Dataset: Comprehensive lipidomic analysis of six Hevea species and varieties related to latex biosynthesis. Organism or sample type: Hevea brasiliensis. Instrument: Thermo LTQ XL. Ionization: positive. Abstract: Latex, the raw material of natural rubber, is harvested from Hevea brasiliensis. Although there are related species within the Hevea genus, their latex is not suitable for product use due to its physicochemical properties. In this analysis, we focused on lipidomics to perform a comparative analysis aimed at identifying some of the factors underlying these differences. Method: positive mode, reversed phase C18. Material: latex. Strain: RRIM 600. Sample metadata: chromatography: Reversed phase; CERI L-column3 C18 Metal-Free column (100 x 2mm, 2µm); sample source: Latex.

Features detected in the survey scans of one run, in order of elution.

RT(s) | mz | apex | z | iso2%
100 | 223.1 | 2.4e3 | - | -
103 | 1106.7 | 3.2e3 | - | -
107 | 503.1 | 2.6e3 | - | -
107 | 1146.6 | 2.4e3 | - | -
108 | 401.1 | 2.0e3 | - | -
109 | 221.1 | 4.3e3 | - | -
113 | 341.1 | 3.4e3 | - | -
115 | 341.1 | 3.5e3 | - | -
118 | 503.2 | 2.4e3 | - | -
123 | 1146.6 | 2.8e3 | - | -
124 | 359.0 | 4.0e3 | - | -
129 | 850.5 | 5.0e3 | - | -
139 | 1146.6 | 2.9e3 | - | -
139 | 281.1 | 3.7e3 | - | -
139 | 223.0 | 2.2e3 | - | -
141 | 503.1 | 4.2e3 | - | -
143 | 341.1 | 3.5e3 | - | -
151 | 209.1 | 1.5e3 | - | -
154 | 567.4 | 4.4e3 | - | -
155 | 503.1 | 4.9e3 | 1 | -
156 | 341.1 | 3.7e3 | - | -
158 | 617.4 | 3.6e3 | - | -
160 | 219.2 | 2.1e3 | - | -
162 | 415.2 | 4.8e3 | - | -
165 | 223.1 | 2.7e3 | - | -
167 | 341.1 | 3.3e3 | - | -
172 | 432.2 | 4.8e3 | - | -
172 | 263.1 | 4.8e3 | - | -
172 | 207.1 | 4.1e3 | - | -
174 | 503.1 | 3.3e3 | - | -
175 | 355.1 | 5.9e3 | - | -
176 | 207.1 | 3.4e3 | - | -
187 | 341.1 | 3.4e3 | - | -
192 | 1146.6 | 2.2e3 | - | -
200 | 416.1 | 2.9e3 | - | -
201 | 416.2 | 2.8e3 | - | -
201 | 341.1 | 2.8e3 | - | -
202 | 223.1 | 2.2e3 | - | -
205 | 341.1 | 3.8e3 | - | -
208 | 1129.9 | 5.9e3 | - | -
212 | 221.1 | 5.4e3 | - | -
216 | 1146.6 | 2.5e3 | - | -
219 | 299.1 | 5.7e3 | - | -
221 | 223.1 | 2.2e3 | - | -
225 | 503.1 | 3.0e3 | - | -
226 | 1106.7 | 3.8e3 | - | -
228 | 341.1 | 3.0e3 | - | -
228 | 359.0 | 4.4e3 | - | -
228 | 221.1 | 4.2e3 | - | -
229 | 503.1 | 3.1e3 | - | -
240 | 1129.9 | 5.6e3 | - | -
241 | 341.1 | 2.9e3 | - | -
243 | 1146.6 | 2.6e3 | - | -
245 | 281.1 | 4.2e3 | - | -
245 | 503.1 | 2.3e3 | - | -
247 | 1181.1 | 2.2e3 | - | -
249 | 341.1 | 3.0e3 | - | -
250 | 221.1 | 3.6e3 | - | -
254 | 1163.6 | 2.2e3 | - | -
254 | 503.1 | 3.5e3 | - | -
254 | 223.1 | 2.1e3 | - | -
261 | 1146.6 | 2.3e3 | - | -
263 | 203.2 | 1.8e3 | - | -
266 | 266.2 | 1.4e3 | - | -
268 | 503.1 | 3.2e3 | - | -
270 | 221.1 | 4.1e3 | - | -
270 | 223.1 | 2.8e3 | - | -
270 | 225.0 | 2.0e3 | - | -
273 | 341.1 | 4.0e3 | - | -
276 | 219.2 | 1.9e3 | - | -
277 | 429.1 | 4.7e3 | - | -
277 | 1106.7 | 3.4e3 | - | -
283 | 359.0 | 3.7e3 | - | -
284 | 203.2 | 2.6e3 | - | -
286 | 341.1 | 3.3e3 | - | -
290 | 359.0 | 3.9e3 | - | -
294 | 503.1 | 2.9e3 | - | -
295 | 341.1 | 3.0e3 | - | -
296 | 503.1 | 2.6e3 | - | -
297 | 1146.6 | 2.9e3 | - | -
300 | 341.1 | 3.0e3 | - | -
300 | 221.1 | 3.4e3 | - | -
304 | 281.1 | 3.6e3 | - | -
307 | 221.1 | 3.9e3 | - | -
309 | 1146.5 | 1.8e3 | - | -
312 | 341.1 | 3.0e3 | - | -
314 | 341.1 | 3.9e3 | - | -
317 | 503.1 | 3.2e3 | - | -
317 | 1163.7 | 2.4e3 | - | -
318 | 223.1 | 2.3e3 | - | -
319 | 341.1 | 3.6e3 | - | -
320 | 359.0 | 5.4e3 | - | -
322 | 221.1 | 3.7e3 | - | -
323 | 219.2 | 1.7e3 | - | -
330 | 1129.9 | 5.5e3 | - | -
332 | 503.1 | 3.6e3 | - | -
333 | 341.1 | 3.6e3 | - | -
333 | 503.1 | 3.4e3 | - | -
339 | 281.1 | 2.6e3 | - | -
341 | 341.1 | 4.2e3 | - | -
